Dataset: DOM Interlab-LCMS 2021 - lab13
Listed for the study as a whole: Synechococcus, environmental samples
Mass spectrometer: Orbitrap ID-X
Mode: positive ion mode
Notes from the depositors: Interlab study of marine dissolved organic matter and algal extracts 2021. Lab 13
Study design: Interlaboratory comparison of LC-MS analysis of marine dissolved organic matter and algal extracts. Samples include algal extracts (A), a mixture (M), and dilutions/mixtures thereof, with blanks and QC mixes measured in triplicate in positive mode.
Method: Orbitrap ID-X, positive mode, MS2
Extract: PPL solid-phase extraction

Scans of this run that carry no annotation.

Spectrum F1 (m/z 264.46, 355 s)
MZ         Abund
---------------------
58.12      10
69.14      4
91.14      71
129.22     3
172.30     32
204.34     4
232.36     6
264.38     4
264.42     14
264.46     100

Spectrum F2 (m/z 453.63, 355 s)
MZ         Abund
---------------------
100.21     10
209.37     18
210.36     16
226.42     6
336.56     7
419.55     12
421.58     10
435.60     7
435.76     29
436.59     10
437.58     10
453.64     16
453.67     21
453.79     100

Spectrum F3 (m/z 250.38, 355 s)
MZ         Abund
---------------------
59.11      46
109.14     24
141.19     30
169.22     93
186.31     17
190.31     12
214.37     18
218.30     13
218.33     15
232.40     14
250.36     30
250.39     46
250.43     100
250.46     21

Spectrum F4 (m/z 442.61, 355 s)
MZ         Abund
---------------------
301.41     27
329.43     26
347.46     47
361.49     36
365.49     32
375.48     45
379.51     31
389.51     38
389.54     28
393.51     47
407.54     100
407.57     57
425.57     67
442.61     49

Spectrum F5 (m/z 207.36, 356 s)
MZ         Abund
---------------------
57.09      8
59.11      39
73.14      100
85.04      44
103.07     10
109.17     6
126.11     8
144.14     7
179.28     13
190.27     4
207.31     9

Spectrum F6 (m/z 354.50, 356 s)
MZ         Abund
---------------------
94.16      9
102.16     12
262.37     14
276.36     9
290.39     17
294.46     80
319.43     12
322.45     28
336.48     8
337.46     13
354.51     32
354.54     100
354.58     33
354.62     27

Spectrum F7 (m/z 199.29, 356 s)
MZ         Abund
---------------------
55.07      11
74.17      13
79.13      7
83.17      6
93.16      12
97.16      4
111.15     10
111.19     18
121.18     10
139.21     100
167.24     59
173.54     4
199.29     5
199.38     5

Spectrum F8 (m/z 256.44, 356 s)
MZ         Abund
---------------------
58.12      7
107.19     8
129.18     12
133.23     10
136.21     11
142.19     9
168.27     22
196.29     54
221.34     7
224.31     9
228.35     13
256.39     9
256.42     9
256.44     100

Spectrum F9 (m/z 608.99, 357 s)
MZ         Abund
---------------------
87.13      13
89.15      100
90.15      5
131.20     5
133.22     86
134.22     6
173.54     6
177.29     27
221.36     6
591.95     50
592.95     21
608.99     30

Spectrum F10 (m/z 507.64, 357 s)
MZ         Abund
---------------------
173.55     5
199.35     17
227.37     10
244.41     11
473.62     4
475.64     6
476.63     5
489.67     6
490.66     9
491.65     7
507.64     100
507.70     21
507.74     21
507.78     5

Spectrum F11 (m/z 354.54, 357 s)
MZ         Abund
---------------------
102.16     11
262.37     13
280.43     20
290.39     16
294.46     66
319.43     13
319.47     11
322.45     30
336.48     13
337.46     17
354.51     33
354.54     100
354.58     36
354.61     24

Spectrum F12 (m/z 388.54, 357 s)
MZ         Abund
---------------------
86.18      59
275.36     26
293.39     43
321.42     35
325.45     37
335.44     31
339.44     32
353.47     69
353.51     26
357.54     31
371.50     38
388.57     28
388.60     100
388.63     57

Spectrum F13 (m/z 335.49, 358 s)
MZ         Abund
---------------------
233.36     53
258.37     13
259.40     29
261.38     20
275.41     19
276.40     15
286.39     14
291.46     18
303.43     51
318.45     13
335.46     21
335.49     100
335.53     88
335.57     34

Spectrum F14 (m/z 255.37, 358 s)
MZ         Abund
---------------------
115.24     35
123.20     53
135.21     36
139.25     60
149.24     50
151.22     35
159.24     43
177.27     96
191.30     100
195.29     53
201.29     52
209.32     52
219.32     64
237.35     56

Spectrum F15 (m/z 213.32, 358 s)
MZ         Abund
---------------------
79.13      8
91.14      7
93.16      12
95.14      20
107.19     29
117.19     18
131.22     26
135.21     8
149.24     38
159.24     36
167.27     7
177.27     100
195.29     23
213.32     18

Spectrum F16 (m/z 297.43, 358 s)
MZ         Abund
---------------------
59.11      100
103.18     45
111.15     30
147.25     52
210.33     52
220.31     24
221.30     24
221.34     36
238.34     42
238.37     66
262.38     32
263.39     27
266.37     34
281.42     54

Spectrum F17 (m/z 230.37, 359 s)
MZ         Abund
---------------------
85.11      5
107.19     10
131.22     6
135.21     7
149.24     32
159.24     8
177.27     55
195.29     100
213.32     44

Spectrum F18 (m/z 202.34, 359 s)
MZ         Abund
---------------------
81.15      5
93.16      6
105.17     4
107.19     43
109.17     15
121.22     22
139.25     6
149.24     37
167.27     100
185.30     14
202.32     5
202.36     8

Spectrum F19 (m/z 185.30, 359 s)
MZ         Abund
---------------------
79.13      69
81.15      32
83.13      26
85.04      25
93.16      24
107.16     22
107.19     100
109.17     54
111.15     56
121.22     46
125.18     30
135.18     38
149.24     75
167.27     80

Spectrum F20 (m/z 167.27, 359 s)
MZ         Abund
---------------------
79.13      30
81.15      24
85.04      29
91.14      11
93.16      23
95.14      14
105.17     15
107.16     55
107.19     100
109.17     60
121.22     27
149.24     55
167.24     12
167.27     65

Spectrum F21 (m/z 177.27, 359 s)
MZ         Abund
---------------------
79.13      16
91.14      29
93.16      20
95.14      31
105.17     16
107.19     16
117.19     23
131.22     40
135.21     15
149.24     54
159.24     46
177.23     15
177.27     100
177.30     13

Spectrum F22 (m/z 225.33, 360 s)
MZ         Abund
---------------------
71.12      23
93.16      23
95.14      62
99.14      71
107.16     25
107.19     27
109.17     24
121.22     23
131.22     24
145.25     25
149.24     76
167.24     39
191.30     100
209.32     42

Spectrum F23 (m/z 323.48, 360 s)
MZ         Abund
---------------------
84.13      29
98.16      61
116.19     19
120.20     71
180.28     50
186.28     7
231.34     29
245.37     46
291.42     25
292.41     8
305.45     100
306.46     10
323.48     10
323.52     14

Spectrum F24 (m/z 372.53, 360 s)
MZ         Abund
---------------------
231.33     4
259.35     6
277.38     10
291.41     5
305.40     5
309.44     5
319.43     6
323.43     6
337.46     14
354.54     7
355.49     10
372.53     5
372.59     100
372.62     22

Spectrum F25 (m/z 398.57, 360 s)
MZ         Abund
---------------------
303.42     52
317.45     38
335.48     44
345.48     49
349.47     52
363.47     52
363.50     96
366.48     43
380.51     43
381.50     50
381.53     100
398.54     49
398.58     71
398.61     38

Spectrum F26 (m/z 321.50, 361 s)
MZ         Abund
---------------------
229.36     14
289.44     100
290.45     11
321.50     46

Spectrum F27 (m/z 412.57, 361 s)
MZ         Abund
---------------------
317.42     54
335.44     38
345.44     37
349.47     48
359.50     36
363.47     49
377.50     83
377.53     69
380.51     55
394.54     37
395.53     86
395.56     50
412.57     100
412.61     63

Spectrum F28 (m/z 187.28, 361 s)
MZ         Abund
---------------------
67.12      5
79.13      6
81.15      46
109.17     84
111.15     6
127.20     4
137.20     100
155.22     4

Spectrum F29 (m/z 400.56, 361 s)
MZ         Abund
---------------------
86.18      80
176.27     100
199.38     54
289.39     40
307.42     37
321.45     31
335.44     40
339.48     26
349.47     44
353.47     34
367.47     38
367.50     74
385.49     27
385.53     34

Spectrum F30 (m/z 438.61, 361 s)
MZ         Abund
---------------------
297.41     20
343.46     24
371.48     20
375.52     27
389.52     26
403.54     48
406.55     28
407.55     45
420.58     26
421.57     62
421.61     25
438.61     64
438.65     100
438.68     65

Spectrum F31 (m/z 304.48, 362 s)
MZ         Abund
---------------------
60.10      10
95.18      33
98.16      27
98.19      14
115.15     14
123.20     16
140.25     27
155.26     17
172.30     68
245.37     13
304.46     25
304.48     23
304.49     91
304.53     100

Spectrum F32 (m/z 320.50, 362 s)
MZ         Abund
---------------------
173.54     4
229.36     11
261.38     4
289.40     5
289.44     100
320.47     13
320.50     52
320.54     35

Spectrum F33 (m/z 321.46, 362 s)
MZ         Abund
---------------------
229.36     11
289.40     4
289.44     100
290.43     5
321.46     10
321.50     61
321.54     5

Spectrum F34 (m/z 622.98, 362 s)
MZ         Abund
---------------------
87.13      26
89.15      74
103.14     100
131.20     9
133.22     66
147.21     13
173.54     30
173.55     17
177.29     17
235.35     10
605.94     60
606.94     11
622.86     10
622.98     44

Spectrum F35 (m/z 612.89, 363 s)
MZ         Abund
---------------------
110.17     7
111.15     6
128.20     24
170.25     100
171.25     7
173.54     11
173.55     11
184.28     6
202.31     13
612.85     13
612.91     5

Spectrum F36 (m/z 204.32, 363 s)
MZ         Abund
---------------------
81.15      9
82.15      12
109.17     16
110.18     29
131.22     9
137.20     29
138.20     100
145.21     8
145.24     12
147.23     8
159.27     7
164.31     10
170.26     11
188.29     24

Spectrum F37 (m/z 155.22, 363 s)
MZ         Abund
---------------------
55.07      25
55.11      29
67.12      38
79.13      29
81.15      100
83.13      40
85.15      22
95.14      43
109.17     77
111.15     95
114.20     90
127.20     48
129.18     28
155.22     97

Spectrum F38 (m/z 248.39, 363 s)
MZ         Abund
---------------------
107.19     30
109.17     23
129.22     17
135.21     23
143.21     21
153.24     14
155.22     66
163.24     28
195.29     24
213.32     43
248.34     23
248.37     28
248.41     100
248.45     50

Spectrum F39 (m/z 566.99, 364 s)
MZ         Abund
---------------------
114.20     8
209.37     10
226.42     3
228.39     5
322.57     11
323.57     3
339.61     4
341.58     3
435.76     12
436.77     3
453.79     4
548.96     31
549.97     16
566.99     100

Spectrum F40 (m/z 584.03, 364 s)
MZ         Abund
---------------------
209.37     6
322.57     8
435.76     9
436.77     5
548.96     24
549.96     12
566.99     100
567.99     49

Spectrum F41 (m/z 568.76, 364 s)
MZ         Abund
---------------------
86.18      4
114.20     6
173.54     9
209.37     3
210.38     4
323.57     4
324.58     4
437.77     6
519.67     3
533.70     4
550.97     28
551.73     5
568.81     4
569.00     100

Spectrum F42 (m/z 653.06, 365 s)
MZ         Abund
---------------------
87.13      14
89.15      100
131.20     6
133.22     90
134.22     6
175.27     5
177.29     29
221.36     6
636.02     52
637.02     21
653.06     37

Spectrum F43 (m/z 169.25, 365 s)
MZ         Abund
---------------------
71.12      17
79.13      7
81.15      39
85.15      17
95.14      9
95.18      7
99.14      26
109.17     42
123.20     17
127.20     100
137.20     9
141.23     24
151.23     24
169.25     73

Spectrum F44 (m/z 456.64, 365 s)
MZ         Abund
---------------------
343.46     31
361.49     36
375.52     29
389.51     46
393.54     35
403.54     47
407.54     38
421.53     31
421.57     100
421.60     28
422.57     26
439.60     65
456.64     47
456.68     25

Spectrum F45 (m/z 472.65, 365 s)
MZ         Abund
---------------------
103.14     50
117.17     100
161.24     13
361.49     13
379.51     12
389.51     10
393.54     10
407.54     14
421.57     16
425.57     11
439.56     10
439.59     22
457.62     9
457.68     9

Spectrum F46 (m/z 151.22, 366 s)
MZ         Abund
---------------------
55.07      13
67.12      21
79.13      23
81.15      31
87.09      14
91.14      11
95.14      84
95.18      20
105.17     37
109.17     47
123.20     65
133.20     12
151.23     100
151.26     17

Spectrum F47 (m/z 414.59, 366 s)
MZ         Abund
---------------------
303.42     54
321.42     51
321.45     47
331.45     45
335.44     49
349.44     42
349.47     44
353.47     52
363.50     87
367.47     50
381.50     100
381.53     98
399.52     65
399.56     55

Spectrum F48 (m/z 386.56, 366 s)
MZ         Abund
---------------------
89.15      64
273.38     48
291.37     48
291.41     52
319.43     50
323.43     58
323.47     47
333.46     60
337.43     56
351.46     71
351.49     100
369.48     66
369.52     61
386.61     85

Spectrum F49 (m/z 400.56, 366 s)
MZ         Abund
---------------------
259.35     48
277.38     43
305.40     68
319.43     50
323.43     44
333.43     53
337.46     64
347.49     51
351.46     57
365.48     100
365.52     80
383.51     84
400.55     69
400.64     48

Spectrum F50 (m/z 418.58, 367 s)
MZ         Abund
---------------------
173.54     21
277.38     19
305.40     29
323.43     32
337.46     29
351.46     40
355.49     19
365.49     30
369.48     23
383.51     55
418.57     23
418.60     37
418.64     100
418.67     65

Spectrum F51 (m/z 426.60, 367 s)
MZ         Abund
---------------------
301.41     27
315.43     34
333.43     34
333.46     41
347.49     31
361.49     44
365.49     30
375.52     55
379.48     34
379.51     38
393.51     57
393.54     100
411.54     50
411.57     61

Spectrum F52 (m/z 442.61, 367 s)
MZ         Abund
---------------------
285.39     25
331.45     35
349.47     46
359.47     27
363.50     31
377.50     46
381.50     24
391.53     52
391.56     23
395.53     40
409.52     30
409.55     100
409.59     27
427.58     49

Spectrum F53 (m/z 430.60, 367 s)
MZ         Abund
---------------------
275.36     26
289.39     29
317.42     34
335.44     52
349.47     30
353.47     25
363.47     51
367.50     35
377.50     43
381.50     44
395.53     100
395.56     39
413.55     57
430.65     45

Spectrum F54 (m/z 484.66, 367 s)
MZ         Abund
---------------------
371.52     38
389.51     46
403.54     36
417.53     47
431.56     46
431.60     60
435.56     52
449.59     100
449.63     66
467.62     72
467.66     35
468.62     42
484.66     38
484.70     62

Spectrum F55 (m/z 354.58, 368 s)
MZ         Abund
---------------------
173.54     6
217.30     5
231.33     6
277.38     7
296.48     7
319.43     6
319.47     6
322.45     10
336.48     6
337.46     11
354.51     13
354.56     6
354.58     100
354.63     18

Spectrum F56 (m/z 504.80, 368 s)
MZ         Abund
---------------------
89.15      34
117.17     100
133.22     26
161.24     15
173.54     10
177.29     8
437.58     8
451.61     9
469.64     13
487.76     20
488.76     8
504.69     17
504.73     13
504.80     13

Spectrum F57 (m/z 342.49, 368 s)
MZ         Abund
---------------------
103.18     100
219.32     30
240.36     26
247.34     30
265.37     25
282.41     38
293.39     28
307.42     48
310.44     38
324.47     25
325.45     44
342.49     43
342.55     67
342.57     40

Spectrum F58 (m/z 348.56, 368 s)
MZ         Abund
---------------------
124.23     5
127.16     2
176.32     2
199.24     4
265.32     2
298.48     2
304.53     2
316.50     35
317.51     7
330.53     2
348.49     3
348.52     5
348.56     100
348.60     3

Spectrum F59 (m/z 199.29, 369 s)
MZ         Abund
---------------------
55.07      20
55.11      11
74.17      13
83.17      13
91.14      9
93.16      47
97.16      18
111.19     31
121.18     100
139.21     66
149.21     11
167.24     26
181.27     8
199.38     66

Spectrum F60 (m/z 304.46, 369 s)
MZ         Abund
---------------------
82.15      13
105.14     8
150.24     7
182.30     100
304.46     67

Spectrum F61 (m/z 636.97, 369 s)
MZ         Abund
---------------------
89.15      9
103.14     100
133.22     12
147.21     12
173.54     11
173.55     47
191.28     8
369.49     7
602.78     9
619.93     7
620.83     7
636.86     21
636.92     12
636.98     33

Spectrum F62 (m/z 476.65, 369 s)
MZ         Abund
---------------------
277.25     88
381.50     35
395.53     32
409.52     29
409.55     27
423.55     26
423.58     44
441.58     63
441.61     49
445.60     28
459.63     32
476.67     73
476.70     100
476.74     57

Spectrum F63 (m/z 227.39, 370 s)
MZ         Abund
---------------------
93.16      24
95.14      20
107.19     28
109.17     28
109.21     53
121.22     68
123.20     100
131.22     22
149.24     34
151.26     38
163.27     23
167.27     28
177.27     65
209.36     25

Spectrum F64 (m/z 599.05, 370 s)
MZ         Abund
---------------------
114.20     4
173.55     3
209.37     4
227.40     4
242.42     4
259.46     4
322.57     4
355.61     3
372.66     5
485.85     11
486.86     3
581.02     4
582.01     2
599.05     100

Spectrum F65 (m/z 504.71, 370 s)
MZ         Abund
---------------------
89.15      60
117.17     100
133.22     36
173.55     27
177.29     20
391.53     19
437.58     23
451.61     27
469.63     32
473.62     19
487.66     29
504.73     39
504.76     33
504.80     22

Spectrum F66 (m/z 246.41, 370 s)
MZ         Abund
---------------------
56.11      8
109.21     12
127.20     5
137.23     5
140.28     6
154.28     54
169.25     5
186.33     100
246.39     9
246.41     21
246.43     16

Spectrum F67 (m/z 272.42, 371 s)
MZ         Abund
---------------------
109.17     11
111.15     100
121.22     11
123.24     9
139.25     12
149.24     7
167.27     65
209.32     17
219.32     8
237.35     12
255.38     43
272.42     6
272.43     11
272.47     33

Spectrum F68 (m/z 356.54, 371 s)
MZ         Abund
---------------------
117.17     100
130.22     8
219.32     7
261.37     8
275.40     8
279.36     6
289.39     8
307.42     7
321.45     17
339.48     12
356.54     7
356.56     6
356.60     12
356.62     7

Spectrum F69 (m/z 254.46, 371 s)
MZ         Abund
---------------------
84.16      23
111.15     12
121.22     3
149.24     3
167.27     5
177.27     3
195.30     4
198.28     4
209.32     2
236.36     5
237.35     3
254.35     2
254.39     5
254.46     100

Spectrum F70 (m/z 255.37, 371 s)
MZ         Abund
---------------------
109.17     16
111.15     100
121.22     16
135.21     15
139.25     17
149.24     15
167.27     39
177.27     17
195.29     26
209.32     15
237.35     19
255.38     17
255.46     22
255.47     45

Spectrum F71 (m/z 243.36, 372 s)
MZ         Abund
---------------------
79.13      19
95.14      20
105.17     20
123.17     25
123.20     22
124.20     20
137.20     27
151.19     19
151.23     35
165.22     17
165.25     21
183.28     22
184.28     67
212.30     100

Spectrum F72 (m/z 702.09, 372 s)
MZ         Abund
---------------------
86.18      7
116.19     5
146.26     6
146.85     3
146.85     4
173.54     6
212.17     3
259.46     12
577.67     3
577.95     3
658.62     4
667.88     3
702.02     9
702.09     100

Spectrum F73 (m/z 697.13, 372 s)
MZ         Abund
---------------------
86.18      5
87.13      15
89.15      100
130.22     5
131.20     7
133.22     81
173.54     12
175.27     5
177.29     26
221.36     6
259.46     6
680.09     39
681.09     19
697.13     29

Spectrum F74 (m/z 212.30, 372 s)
MZ         Abund
---------------------
55.11      5
81.15      21
89.04      10
96.18      6
109.17     7
124.20     71
152.22     13
152.26     6
156.26     34
166.29     5
184.28     100
212.30     59
212.34     9
212.37     6

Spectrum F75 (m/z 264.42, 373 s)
MZ         Abund
---------------------
55.11      13
73.14      21
115.19     32
119.20     5
150.24     7
204.30     22
204.34     6
232.33     41
232.36     9
246.36     4
264.38     32
264.42     100
264.46     37
264.49     4

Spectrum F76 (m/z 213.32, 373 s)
MZ         Abund
---------------------
79.13      51
93.13      36
93.16      39
97.16      53
107.19     76
109.17     34
125.18     61
135.21     80
149.24     36
153.21     72
153.24     52
177.27     44
195.29     68
213.41     100

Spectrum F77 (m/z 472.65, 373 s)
MZ         Abund
---------------------
359.47     38
377.50     55
387.53     27
391.53     36
405.52     57
405.56     34
409.55     41
419.55     43
419.59     48
423.55     43
437.58     100
437.61     62
455.61     56
472.71     38

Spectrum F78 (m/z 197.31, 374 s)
MZ         Abund
---------------------
81.15      31
91.14      40
93.16      44
95.14      50
99.14      51
107.19     29
109.17     29
133.23     65
137.20     53
137.23     51
151.26     47
161.26     29
179.28     100
197.31     46

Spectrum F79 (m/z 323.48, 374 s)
MZ         Abund
---------------------
173.54     25
189.28     24
204.29     26
204.30     30
236.35     37
246.36     31
250.43     37
264.38     31
291.42     42
292.41     47
306.44     45
323.48     77
323.52     100
323.56     36

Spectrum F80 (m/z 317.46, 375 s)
MZ         Abund
---------------------
173.55     49
177.27     50
191.26     52
195.29     56
205.29     53
212.35     50
223.32     62
241.35     64
251.34     63
255.38     100
259.40     60
265.37     49
283.40     84
301.43     67

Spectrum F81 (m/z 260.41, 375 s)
MZ         Abund
---------------------
86.18      43
87.19      25
123.20     25
140.16     38
165.25     40
183.28     63
193.28     34
200.24     58
211.31     27
219.29     58
225.34     27
243.36     26
260.42     100
260.46     94

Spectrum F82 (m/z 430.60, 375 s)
MZ         Abund
---------------------
291.41     26
305.40     26
319.43     36
323.43     28
337.46     48
347.46     40
351.49     31
365.48     49
369.52     26
379.51     56
383.51     36
397.51     28
397.54     100
415.57     37

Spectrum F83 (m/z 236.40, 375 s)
MZ         Abund
---------------------
93.15      5
106.17     5
120.20     4
176.32     20
191.32     7
204.34     84
218.37     3
236.33     6
236.36     6
236.40     100
236.43     4

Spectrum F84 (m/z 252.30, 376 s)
MZ         Abund
---------------------
59.11      6
84.16      5
166.21     14
192.29     8
210.25     100
220.31     4
238.27     53
252.30     31
252.37     8
252.41     7
252.45     39

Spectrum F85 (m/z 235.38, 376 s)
MZ         Abund
---------------------
119.20     5
147.23     5
175.25     7
190.31     100
191.32     15
193.29     8
204.34     4
235.33     6
235.34     13
235.37     6
235.38     36
235.41     7

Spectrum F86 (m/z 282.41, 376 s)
MZ         Abund
---------------------
106.17     44
162.22     32
204.34     24
205.29     26
222.30     41
222.33     42
236.36     24
250.36     71
250.38     85
264.38     36
264.42     41
282.41     63
282.44     100
282.49     52

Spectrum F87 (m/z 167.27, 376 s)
MZ         Abund
---------------------
79.13      21
80.14      24
81.15      31
82.15      20
94.17      26
106.18     16
107.19     19
108.20     69
109.17     16
110.18     30
122.23     32
126.22     14
132.22     33
150.25     100

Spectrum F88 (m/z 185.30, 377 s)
MZ         Abund
---------------------
55.07      6
55.11      7
79.13      25
81.15      21
91.14      10
93.16      26
105.17     13
107.19     51
109.17     18
121.22     26
125.22     29
131.22     22
149.24     100
167.27     47

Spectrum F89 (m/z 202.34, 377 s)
MZ         Abund
---------------------
79.13      10
81.15      7
91.14      5
93.16      12
105.17     8
107.19     34
109.17     7
121.22     17
125.22     16
131.22     16
149.24     85
167.27     100
185.30     25
202.36     5

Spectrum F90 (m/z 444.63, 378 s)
MZ         Abund
---------------------
331.45     36
349.47     50
359.47     24
363.50     39
367.50     25
377.50     52
381.53     28
391.53     51
395.53     42
409.52     27
409.56     100
409.59     26
427.58     60
444.68     47

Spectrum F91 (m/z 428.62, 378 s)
MZ         Abund
---------------------
287.41     30
315.44     40
333.43     32
333.46     41
347.49     37
361.49     43
365.49     33
375.52     54
379.48     35
379.52     38
393.51     50
393.54     100
411.54     42
411.57     63
